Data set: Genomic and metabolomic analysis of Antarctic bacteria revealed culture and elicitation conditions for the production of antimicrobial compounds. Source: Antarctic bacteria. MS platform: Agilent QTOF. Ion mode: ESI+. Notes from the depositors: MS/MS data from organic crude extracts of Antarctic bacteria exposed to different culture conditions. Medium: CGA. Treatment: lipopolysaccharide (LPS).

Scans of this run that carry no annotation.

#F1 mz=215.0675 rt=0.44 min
55.933 100
56.940 54
56.964 42
60.984 19
70.955 5
72.935 87
129.893 27

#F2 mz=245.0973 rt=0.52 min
55.935 14
56.966 20
70.063 25
72.939 26
85.071 25
90.031 44
90.902 23
92.900 100
96.942 72
115.053 40
116.064 41
127.863 15
130.061 52
154.034 61
159.064 17
232.894 7

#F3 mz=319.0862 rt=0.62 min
54.988 30
56.940 26
56.963 29
68.052 33
70.957 23
80.051 64
80.966 16
93.033 100
116.941 50
119.051 17
124.018 79
128.870 34
130.064 74
130.086 8
130.876 10
132.902 58
144.869 15
146.051 31
155.056 34

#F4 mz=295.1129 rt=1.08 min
51.017 14
53.033 51
55.925 13
70.058 34
73.999 40
74.008 15
77.028 100
98.995 23
103.040 26
106.049 35
121.041 15
166.190 9
169.057 6
222.063 17

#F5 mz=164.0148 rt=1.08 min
50.008 51
51.016 80
52.995 15
55.012 26
55.025 16
56.972 58
58.968 23
58.988 40
60.966 19
63.018 24
65.032 94
66.013 33
66.036 5
67.034 13
67.962 10
68.039 14
68.970 100
68.987 20
69.978 37
70.968 21
71.028 10
74.007 23
75.004 8
77.030 35
81.984 29
86.005 5
92.036 5
95.026 30
108.056 5

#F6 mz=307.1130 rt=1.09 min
53.031 22
57.981 13
78.033 36
97.038 16
127.036 100
128.041 27
133.055 14
134.016 15
136.986 22
148.052 23
152.034 9
154.051 45
157.965 15
179.040 17
192.041 19
193.044 10
220.061 14
221.051 14

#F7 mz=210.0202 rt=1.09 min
63.015 5
65.031 100
68.971 33
69.972 8
70.056 22
77.030 15
78.023 6
78.034 4
81.035 7
88.020 4
89.026 5
91.043 5
92.039 12
93.044 6
107.990 9
108.999 25
113.025 5
128.039 5

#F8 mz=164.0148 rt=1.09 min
50.009 28
51.017 68
52.010 10
53.033 8
56.971 18
62.005 5
63.018 15
64.022 17
65.030 9
67.019 14
68.005 11
68.972 100
74.006 20
75.014 29
77.009 5
79.031 11
81.978 16
84.963 7
89.029 17
92.010 9
96.027 8
98.995 5
113.021 5
133.035 10
139.015 8
162.024 10

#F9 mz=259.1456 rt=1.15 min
52.023 11
53.035 11
54.979 6
55.010 7
55.020 8
55.049 100
57.037 7
59.984 15
61.001 14
68.040 20
71.052 80
71.981 8
72.990 18
73.023 8
77.028 55
85.957 11
88.011 47
90.037 8
91.041 17
92.014 6
93.053 5
107.057 11
108.041 11
116.037 14
127.039 23
128.045 8
154.046 9
168.055 11

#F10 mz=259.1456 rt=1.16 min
55.048 100
57.026 37
61.001 40
64.024 17
65.029 22
70.062 11
71.055 46
72.987 9
74.985 35
75.024 37
80.039 36
88.010 84
90.021 21
91.041 37
101.033 22
117.055 17
139.036 17
154.044 12
190.043 26

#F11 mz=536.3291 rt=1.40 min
55.054 16
56.056 15
67.053 13
81.069 83
119.083 18
121.098 14
143.072 16
157.089 22
170.097 26
179.067 14
180.073 13
182.096 66
193.083 20
194.092 59
195.097 17
196.111 22
207.106 14
208.108 49
209.115 19
210.127 100
211.124 15
220.106 30
221.115 13
224.144 17
225.106 18
231.097 13
232.077 13
234.131 17
235.126 15
240.098 18
252.140 15
274.151 14
292.166 13
313.173 16
372.229 21
488.311 24

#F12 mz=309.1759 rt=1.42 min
51.017 25
55.045 11
56.937 35
57.027 64
58.059 43
65.031 57
67.045 100
77.027 39
79.041 29
82.028 21
84.951 37
85.036 33
91.044 72
93.989 49
103.041 49
104.036 15
105.054 34
116.873 5
120.049 20
120.994 54
127.039 13
128.044 86
132.030 28
154.052 19
157.067 8
164.072 17
167.049 34
182.071 15
193.049 50
207.070 38

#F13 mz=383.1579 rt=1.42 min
59.923 20
65.027 51
66.030 29
79.042 54
80.039 13
81.057 47
90.034 47
91.041 56
98.052 42
103.032 56
105.063 100
105.083 9
107.057 38
118.049 5
120.872 11
130.060 37
147.072 17
149.005 13
161.078 34
162.021 35
174.967 8
178.002 41
181.053 9
181.077 35
187.039 21
196.049 18
197.077 9
199.022 26
217.057 26
221.084 19
255.049 31
257.035 16
278.031 14
282.086 50

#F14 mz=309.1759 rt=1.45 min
51.933 14
55.048 10
55.927 7
69.062 8
77.030 5
81.060 14
84.949 6
92.050 5
101.026 9
106.048 4
115.039 13
127.035 9
128.042 10
130.048 13
140.031 17
141.040 21
142.043 12
144.074 9
152.048 4
154.045 100
155.049 36
166.046 4
168.043 5
169.053 4
181.054 79
182.063 59
183.068 21
195.068 56
196.065 6
206.058 6
208.030 7

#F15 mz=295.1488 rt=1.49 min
51.016 29
57.031 23
57.042 49
57.066 8
58.031 15
58.058 23
64.025 13
65.031 33
67.012 33
67.046 68
77.031 100
79.047 35
80.040 11
85.033 37
91.043 24
93.035 18
95.054 6
96.034 11
101.031 14
103.044 82
115.039 9
116.047 19
117.050 23
127.017 15
127.039 41
134.985 10
151.031 8
157.081 24
166.060 58
171.079 15
182.079 45
183.071 8
184.079 13
196.090 33
207.075 14
223.112 7

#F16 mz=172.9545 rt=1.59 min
50.010 13
51.016 6
73.000 10
74.006 100
75.012 12
115.040 6

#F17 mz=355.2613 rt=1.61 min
53.032 17
55.046 38
65.029 6
67.046 35
69.060 16
71.040 13
71.053 11
77.029 33
79.045 55
80.047 10
81.061 23
91.042 100
92.045 15
93.058 34
95.075 13
105.057 59
107.073 14
110.094 10
115.041 17
117.055 20
119.075 15
120.080 6
129.054 12
130.060 12
131.069 16
141.053 16
142.060 18
144.041 6
145.080 11
155.068 21
157.075 8
159.092 7
167.065 9
170.088 7
179.062 10
197.113 7

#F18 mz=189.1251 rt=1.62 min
51.001 96
53.015 10
62.997 20
65.011 100
66.020 20
68.948 5
69.034 8
74.991 5
77.007 83
78.015 15
79.005 4
89.004 20
91.016 33
101.999 7
115.007 38
116.009 12
117.014 7
128.006 6
130.018 5
130.999 8
133.035 10
186.979 6

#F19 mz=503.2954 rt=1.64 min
55.045 100
57.063 33
65.030 42
72.036 12
73.022 27
79.048 34
81.063 53
91.047 13
97.976 56
105.058 25
107.068 14
111.013 39
157.082 26
159.090 19
162.118 52
172.097 14
173.069 29
183.079 15
191.009 26
194.070 39
195.074 52
208.085 32
209.089 12
210.092 45
211.078 30
219.074 24
220.073 15
221.100 32
222.104 27
231.037 40
236.081 43
240.162 38
330.160 19
342.103 20
342.171 29
423.175 21

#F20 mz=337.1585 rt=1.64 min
53.970 29
55.046 36
69.064 46
70.060 29
77.026 64
82.979 18
89.028 19
95.074 36
105.053 15
109.070 21
114.880 14
118.056 56
121.046 100
122.074 34
129.051 55
130.066 58
136.004 42
142.058 9
143.070 40
148.053 69
153.053 66
154.045 49
155.062 41
167.055 95
180.067 52
182.061 64
193.050 30
199.102 27
203.061 6
236.071 20
237.082 10
280.052 4

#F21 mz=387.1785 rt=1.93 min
77.030 44
79.046 31
91.044 7
103.042 14
105.058 100
106.060 7

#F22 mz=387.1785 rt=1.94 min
77.030 44
79.046 27
91.045 5
103.042 13
105.058 100
106.061 7

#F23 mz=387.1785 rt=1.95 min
77.030 44
79.046 49
91.044 12
103.043 25
105.058 100
106.060 14

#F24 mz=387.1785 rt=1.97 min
77.029 54
78.033 4
79.045 56
91.043 7
103.042 28
105.057 100
106.061 12

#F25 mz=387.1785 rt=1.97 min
77.030 37
78.031 5
79.045 46
88.011 6
91.042 8
103.042 31
105.058 100
106.062 5

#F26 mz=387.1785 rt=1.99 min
65.049 5
77.052 44
79.068 45
91.071 5
103.072 17
105.089 100
106.091 12

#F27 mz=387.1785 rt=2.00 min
77.052 49
78.055 7
79.068 51
91.070 7
103.071 21
105.088 100
106.091 10

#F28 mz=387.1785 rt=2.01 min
77.029 54
79.045 44
80.049 4
91.044 8
103.042 29
105.058 100
106.062 10

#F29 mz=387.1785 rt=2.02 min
51.019 5
77.030 43
79.046 45
91.044 7
103.043 21
104.046 4
105.058 100
106.060 9

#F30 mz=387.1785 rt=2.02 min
51.016 8
77.030 45
79.046 43
80.051 4
91.047 4
103.043 27
104.046 9
105.059 100
106.063 12

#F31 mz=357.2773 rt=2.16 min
53.018 10
55.032 100
56.034 7
67.027 68
68.032 5
77.007 22
78.011 6
79.022 63
80.026 6
81.025 6
81.036 40
82.038 7
85.028 5
91.017 59
92.024 5
93.032 36
95.048 21
103.012 11
105.026 57
106.028 8
107.041 21
108.042 5
109.057 9
115.004 5
117.022 5
119.038 14
129.016 5
131.029 5
133.047 9
143.030 5
145.042 5

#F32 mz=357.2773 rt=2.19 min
53.016 11
55.032 50
55.998 8
57.008 12
57.045 9
58.012 4
65.012 11
67.027 100
69.042 6
77.006 34
79.021 36
80.022 5
81.036 36
82.038 5
91.018 44
93.033 35
95.048 19
105.026 22
107.040 10
117.021 5
119.094 6
128.011 6
129.013 6
132.032 4
144.032 10
146.046 5
164.999 4

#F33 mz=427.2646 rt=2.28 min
55.052 78
97.043 31
142.071 100
198.136 5
296.112 82
339.171 17
369.099 25

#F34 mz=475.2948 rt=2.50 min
51.031 5
57.079 100
58.084 10
77.051 26
78.055 5
91.069 11
95.067 9
147.141 5
152.089 5
153.095 7
175.043 7
251.091 15

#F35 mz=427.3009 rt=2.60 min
55.032 31
57.044 93
65.011 59
67.025 49
72.997 100
77.005 41
78.011 66
105.030 23
107.038 28
130.015 33
131.031 81
201.968 20
294.978 14

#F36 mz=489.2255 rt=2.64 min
77.029 11
79.046 11
91.044 7
103.043 10
105.058 100
106.061 9

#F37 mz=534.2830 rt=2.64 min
55.048 12
57.028 8
69.026 17
77.028 11
79.044 13
83.040 10
85.019 7
91.043 10
93.058 21
94.062 5
103.042 11
105.059 100
106.061 18
119.036 5
121.051 4
142.060 5

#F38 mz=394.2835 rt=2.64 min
55.048 71
65.031 10
66.037 11
79.019 7
79.031 6
80.041 22
83.074 17
92.038 31
93.046 95
94.047 16
106.039 22
107.014 5
107.048 100
108.056 22
116.052 5
118.043 5
119.054 8
120.065 29
121.068 10
130.046 6
133.024 8
134.030 33
136.079 11
141.053 5
155.058 10
166.047 18
167.054 22
168.058 17
169.064 14
181.053 6
182.061 10
182.075 6
183.070 93
184.079 100
185.082 11
194.064 5

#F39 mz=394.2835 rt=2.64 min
55.048 91
65.030 12
77.028 7
80.041 23
81.048 16
82.041 8
92.039 38
93.046 100
94.048 12
106.038 8
107.048 45
107.070 7
108.055 7
117.044 7
120.066 16
121.064 10
128.033 12
129.056 8
133.022 21
134.031 40
135.036 8
135.077 25
136.036 9
143.056 7
156.064 15
166.045 12
167.052 38
168.060 12
169.065 7
181.054 13
182.059 11
183.072 61
184.078 94
185.080 26
193.050 10
238.092 10

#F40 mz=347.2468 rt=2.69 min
57.061 9
77.031 22
79.043 8
91.044 46
94.053 7
104.046 11
106.051 18
115.040 11
117.044 63
118.050 54
119.058 6
129.056 6
130.051 16
131.057 17
132.067 39
134.066 8
134.078 10
143.058 27
144.065 100
145.070 33
146.078 6
156.059 8
157.069 10
157.082 10
158.079 72
159.083 13
171.086 8
174.106 7
202.054 6
218.070 12
218.095 9
219.060 9
259.091 9
273.098 7
287.115 10
301.137 8
